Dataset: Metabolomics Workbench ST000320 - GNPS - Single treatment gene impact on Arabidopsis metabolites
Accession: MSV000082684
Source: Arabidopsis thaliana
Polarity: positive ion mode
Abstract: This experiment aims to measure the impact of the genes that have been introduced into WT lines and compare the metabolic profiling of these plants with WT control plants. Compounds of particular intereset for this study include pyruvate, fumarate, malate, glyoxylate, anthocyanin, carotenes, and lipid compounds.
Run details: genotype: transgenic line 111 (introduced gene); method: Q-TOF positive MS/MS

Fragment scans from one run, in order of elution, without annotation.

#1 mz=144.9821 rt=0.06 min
130.0519   4, 127.0367   4, 103.9575   10, 93.9039   8, 86.0941   14, 71.8819   4, 62.9308   100, 46.9800   4

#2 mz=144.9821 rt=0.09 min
103.9814   12, 103.9523   45, 76.8945   3, 62.9692   8, 62.9313   100, 45.0335   16

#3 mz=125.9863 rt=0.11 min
110.0712   43, 88.0939   10, 85.0477   15, 84.9743   36, 84.9580   100

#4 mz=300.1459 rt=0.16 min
300.1445   34, 262.7307   11, 242.1629   9, 242.0884   51, 218.9610   8, 211.0538   11, 193.0979   14, 165.0572   27, 150.0371   32, 117.0380   7, 113.1000   11, 113.0572   30, 106.0682   100, 92.1124   7, 90.9858   7, 84.9793   7, 74.9128   7

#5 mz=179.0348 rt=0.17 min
166.9087   29, 137.1123   39, 121.0619   13, 120.9844   100, 94.8615   6, 55.9439   8

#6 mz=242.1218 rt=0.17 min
238.9557   5, 201.0414   4, 201.0033   9, 178.1024   6, 178.0701   8, 167.1313   4, 106.1380   8, 106.1018   13, 106.0641   100, 93.0599   36, 70.9207   5

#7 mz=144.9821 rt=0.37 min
103.9566   22, 98.1136   8, 83.1151   6, 75.0249   35, 62.9746   7, 62.9288   100

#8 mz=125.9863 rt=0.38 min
117.9598   8, 99.9166   10, 84.9622   100, 81.0441   76, 40.9694   22

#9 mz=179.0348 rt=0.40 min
175.0725   8, 132.8703   8, 103.9510   39, 79.9552   71, 68.0763   9, 68.0506   19, 62.9296   81, 59.0639   100

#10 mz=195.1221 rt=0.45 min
176.2219   10, 127.0639   41, 116.9659   100, 53.0831   14, 53.0356   71, 46.9247   9, 44.0314   20, 43.0501   14

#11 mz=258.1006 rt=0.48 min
248.7663   6, 242.0636   10, 146.1044   7, 146.0724   10, 135.0288   20, 134.9874   27, 133.0243   7, 106.1411   9, 106.0672   100, 93.0795   11, 93.0593   7, 88.0413   36, 58.0669   14, 51.0766   5, 47.9691   6, 42.9856   7

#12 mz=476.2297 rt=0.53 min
463.0985   3, 418.4968   4, 417.1538   9, 387.1572   3, 387.1138   4, 267.7533   2, 224.2156   2, 222.0818   5, 221.2713   3, 221.0818   100, 205.8615   4, 195.0557   6, 177.1171   2, 177.0530   12, 150.0661   5, 89.0383   10

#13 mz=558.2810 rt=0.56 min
558.2753   100, 472.9555   8, 472.1826   3, 465.8013   3, 432.8351   4, 413.6809   3, 400.3754   3, 399.3096   4, 371.9937   3, 352.2312   10, 335.1936   16, 333.0984   3, 299.7563   3, 270.7311   3, 264.1744   9, 264.1229   53, 241.0466   3, 234.0089   3, 221.0142   3, 207.2169   3, 207.0643   42, 206.9176   6, 168.9258   3, 147.0465   3, 140.8327   3, 119.1504   4, 119.0523   29, 44.0553   4

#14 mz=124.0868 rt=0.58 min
108.0220   6, 53.0383   15, 52.9289   6, 42.0674   13, 42.0365   100

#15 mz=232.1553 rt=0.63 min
223.9457   10, 170.1226   15, 163.0945   26, 147.0901   22, 131.0838   20, 106.0696   17, 88.8909   15, 88.0384   35, 84.9550   18, 55.0684   18, 55.0561   24, 45.0549   18, 45.0354   100

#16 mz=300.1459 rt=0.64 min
300.1445   42, 282.1511   12, 270.1737   7, 243.0751   6, 237.1129   6, 175.0529   43, 174.9738   6, 118.1593   6, 108.0686   6, 106.0672   100, 80.9355   7, 52.9415   6, 45.0381   15

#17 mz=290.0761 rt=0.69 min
283.3208   8, 258.2771   8, 257.7622   7, 254.8930   6, 249.9562   23, 248.1359   22, 247.0305   35, 215.0689   22, 201.9803   64, 194.9011   6, 179.8932   7, 156.1490   6, 151.1873   11, 151.1301   9, 149.9201   10, 149.0958   6, 145.0551   12, 145.0053   84, 140.8662   7, 133.0168   25, 132.9794   100, 121.9716   9, 121.9100   57, 112.8635   13, 107.9819   17, 90.9479   8, 90.9291   25, 56.9514   9

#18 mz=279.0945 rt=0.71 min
268.1942   2, 253.8942   2, 251.9231   6, 240.0750   2, 220.2289   2, 202.1624   2, 201.2130   3, 201.0470   100, 197.0637   3, 186.1125   9, 178.9066   3, 173.0564   11, 171.0281   7, 154.9034   7, 149.0574   2, 149.0263   8, 131.9384   2, 81.0733   3, 59.0583   19

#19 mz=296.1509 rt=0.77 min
264.2399   7, 237.1473   9, 237.0717   100, 225.1514   23, 193.0892   9, 193.0533   10, 180.9736   10, 175.0414   10, 173.0103   7, 169.0675   7, 147.1769   8, 140.0019   7, 59.0625   9, 51.9032   8

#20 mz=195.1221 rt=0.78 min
190.8647   10, 168.1203   7, 167.1582   15, 162.0612   6, 136.9951   6, 136.1043   18, 136.0457   100, 131.0821   6, 117.0988   7, 117.0198   13, 116.9680   66, 96.0907   10, 96.0684   14, 88.9322   17, 78.0718   6, 46.0164   6, 43.0534   10

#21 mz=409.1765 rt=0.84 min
409.1749   100, 403.8229   4, 403.7678   7, 390.0792   4, 372.3156   3, 355.6703   3, 328.2293   3, 315.8603   3, 309.3610   3, 306.1864   3, 301.8171   4, 263.1302   3, 206.2572   3, 200.7712   3, 192.9820   3, 138.9042   10, 92.0309   2, 56.0065   4, 55.9907   3, 45.0628   3, 45.0330   11

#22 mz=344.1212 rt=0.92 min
303.3674   6, 303.0978   100, 301.0843   9, 301.0435   22, 245.9130   6, 230.9954   6, 226.7489   19, 225.2223   12, 225.1723   10, 225.1146   40, 215.1441   11, 187.0225   11, 177.8804   12, 162.0246   25, 160.0119   9, 140.8594   10, 130.9755   9, 104.9455   13, 89.0587   38

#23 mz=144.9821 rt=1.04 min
119.9330   4, 103.9810   10, 103.9558   12, 90.1223   3, 86.8829   3, 79.8797   3, 62.9780   3, 62.9570   14, 62.9308   100

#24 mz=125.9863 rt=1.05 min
87.0029   13, 84.9590   100, 66.0632   11, 61.0094   10, 56.9560   21, 56.0364   13

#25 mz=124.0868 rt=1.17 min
124.0840   100, 108.0816   12, 103.0302   14, 83.0590   31, 69.9896   10, 67.9109   8, 42.0322   58

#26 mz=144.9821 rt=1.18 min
104.0004   5, 103.9523   85, 63.0844   6, 62.9995   7, 62.9699   5, 62.9306   100, 45.0384   4

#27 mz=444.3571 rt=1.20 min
444.3617   100, 380.2700   9, 348.9506   10, 335.0905   9, 334.1731   8, 325.9113   8, 306.9983   9, 286.9437   21, 279.7646   9, 270.9294   7, 265.1618   8, 245.0340   17, 230.2631   8, 226.2797   7, 215.2117   7, 199.0206   8, 184.0899   29, 149.1313   7, 121.0879   29, 121.0610   56, 89.0405   8, 53.0449   8, 47.0313   8

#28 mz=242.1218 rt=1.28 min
242.1184   34, 227.0665   11, 131.0230   8, 124.0813   33, 123.0525   38, 108.0649   16, 108.0398   30, 106.1141   16, 106.0672   100, 93.0576   23, 88.8670   10

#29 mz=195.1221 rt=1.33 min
167.0936   18, 160.9954   17, 137.1194   27, 137.0948   73, 136.0441   43, 131.9051   18, 116.9933   16, 116.9650   48, 108.1472   18, 108.1186   23, 108.0677   48, 108.0487   73, 102.8787   17, 89.1002   18, 89.0574   100, 45.0395   33

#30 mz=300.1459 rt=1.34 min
300.1482   100, 282.1590   7, 278.6897   7, 265.2957   7, 260.2034   12, 258.0852   6, 249.8016   6, 232.0971   6, 226.0721   6, 208.8634   5, 143.8469   5, 136.0746   14, 135.9537   10, 106.1258   6, 106.0665   100, 87.0642   25, 45.0577   6, 45.0332   29

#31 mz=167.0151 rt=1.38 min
107.0620   9, 84.9582   100, 83.0579   8, 69.0623   3, 55.8902   4, 47.9732   4, 40.9836   4, 40.9678   17

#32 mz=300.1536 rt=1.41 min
289.1913   6, 261.7806   5, 254.2178   9, 252.0975   14, 235.1021   11, 232.0873   6, 196.1145   5, 196.0903   6, 196.0239   16, 155.9058   10, 131.0761   7, 106.0673   100, 89.0603   48, 54.0484   11

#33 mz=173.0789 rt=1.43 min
142.0555   27, 133.0574   100, 125.1271   29, 97.1122   27, 83.0835   64, 74.9723   40, 58.0646   98, 44.0539   91

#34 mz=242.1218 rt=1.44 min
240.1642   5, 239.9417   4, 218.9947   5, 209.9355   6, 190.1036   10, 185.8744   5, 152.0532   20, 150.0302   9, 143.0013   6, 132.0563   10, 106.0634   100, 93.0618   29, 68.9745   5

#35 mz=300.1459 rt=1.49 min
300.1450   49, 264.2287   9, 253.0914   56, 252.1329   12, 252.0847   33, 230.9611   10, 221.2444   10, 207.8624   9, 180.0798   9, 180.0353   22, 108.9132   10, 106.1166   10, 106.0629   100, 105.1347   10, 89.0839   19, 89.0578   70, 77.1041   16, 45.0395   22

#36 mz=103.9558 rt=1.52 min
86.3715   49, 86.3529   69, 83.9889   53, 67.7500   72, 66.5118   29, 60.5703   26, 57.7430   40, 57.3117   33, 56.1953   43, 45.0609   100, 44.0139   65, 40.4483   40

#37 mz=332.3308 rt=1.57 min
315.2783   12, 313.6790   13, 312.3376   10, 306.1778   18, 281.8778   10, 276.8137   10, 276.0215   12, 255.7653   10, 240.2783   52, 167.1685   10, 121.0675   19, 119.0837   48, 91.0565   100, 72.0474   11

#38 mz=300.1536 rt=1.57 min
291.1187   7, 283.0999   20, 269.9281   11, 266.3251   7, 264.1259   12, 237.2005   8, 215.1529   7, 201.0843   7, 176.1307   7, 153.1934   21, 152.8082   11, 106.0988   16, 106.0661   100, 85.0853   7, 61.0454   8

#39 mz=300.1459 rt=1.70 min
300.1484   100, 295.1273   66, 272.9279   6, 252.1009   6, 252.0574   41, 242.2427   6, 215.2030   6, 214.2502   63, 150.9673   6, 106.0635   82, 97.0599   14, 76.0152   7, 44.0274   6

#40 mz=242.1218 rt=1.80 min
213.7560   12, 197.8550   13, 149.8261   9, 135.0392   50, 109.9044   10, 106.0626   100, 105.8913   16, 84.0490   18, 66.0350   10, 55.0560   11, 43.0543   12

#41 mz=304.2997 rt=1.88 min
297.9770   12, 292.2861   17, 220.0164   19, 151.8281   12, 149.1033   15, 127.1533   15, 102.0921   45, 80.1114   23, 80.0470   100, 53.9706   16, 50.0033   18

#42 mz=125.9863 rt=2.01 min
122.9265   14, 84.9558   34, 42.0665   45, 42.0339   100, 40.9708   36

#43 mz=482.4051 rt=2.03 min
465.9112   14, 438.1697   34, 413.2911   8, 384.2306   8, 379.9111   8, 343.3750   9, 316.1872   8, 309.0008   8, 296.8596   8, 286.3452   10, 255.2229   9, 235.7675   10, 224.0770   12, 125.9702   18, 89.1051   14, 89.0623   100, 79.0705   10, 71.0893   13, 56.9169   8

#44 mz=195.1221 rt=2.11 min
177.1744   21, 177.1460   58, 169.1333   11, 150.1024   19, 148.1297   10, 148.0835   47, 142.9463   10, 138.1078   21, 137.0884   31, 136.0877   16, 136.0517   100, 135.1309   12, 116.9651   31, 91.8694   15, 88.9374   39

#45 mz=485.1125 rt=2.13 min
469.2333   18, 467.3654   15, 455.6771   23, 455.0278   16, 454.5011   23, 454.4512   100, 400.2270   17, 344.8543   23, 306.7480   13, 274.2479   14, 271.8749   13, 228.0191   13, 227.8717   14, 222.2705   17, 101.9543   13, 58.8967   16

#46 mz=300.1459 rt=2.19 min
300.1451   100, 293.2392   6, 282.2047   10, 282.1245   30, 270.1452   7, 270.0901   22, 241.0909   5, 238.1267   16, 236.0873   14, 228.0024   5, 202.8065   5, 193.1171   5, 131.0426   5, 128.0950   6, 108.0736   10, 106.1057   14, 106.0670   82, 95.0965   5, 93.0592   29, 68.9798   5, 59.0718   5, 59.0547   6

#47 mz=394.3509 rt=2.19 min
390.2252   6, 341.7159   6, 337.1441   9, 152.1768   6, 140.8768   9, 136.1680   6, 132.1165   6, 119.8700   12, 112.1134   6, 86.8640   7, 73.0159   11, 60.9868   7, 43.0695   14, 43.0531   100

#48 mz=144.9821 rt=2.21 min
90.9348   14, 88.8950   6, 85.0425   17, 62.9709   8, 62.9288   100, 56.0146   5, 43.0551   19

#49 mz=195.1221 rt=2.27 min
164.9695   18, 161.0305   29, 136.0432   27, 135.0305   23, 116.9646   100, 67.9531   17, 45.0330   47, 43.0665   21, 43.0513   37

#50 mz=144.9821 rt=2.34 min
114.8979   5, 110.0182   6, 103.9558   12, 81.0252   5, 63.0041   5, 62.9296   100, 40.9910   6, 40.9686   15

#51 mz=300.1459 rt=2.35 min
300.1480   47, 291.8340   6, 258.8240   12, 229.9083   10, 208.1278   6, 208.0618   36, 198.9315   9, 187.9871   8, 115.1258   7, 115.0922   21, 110.0729   26, 106.0655   100, 99.0695   7, 89.0938   8, 89.0615   9, 78.9466   5
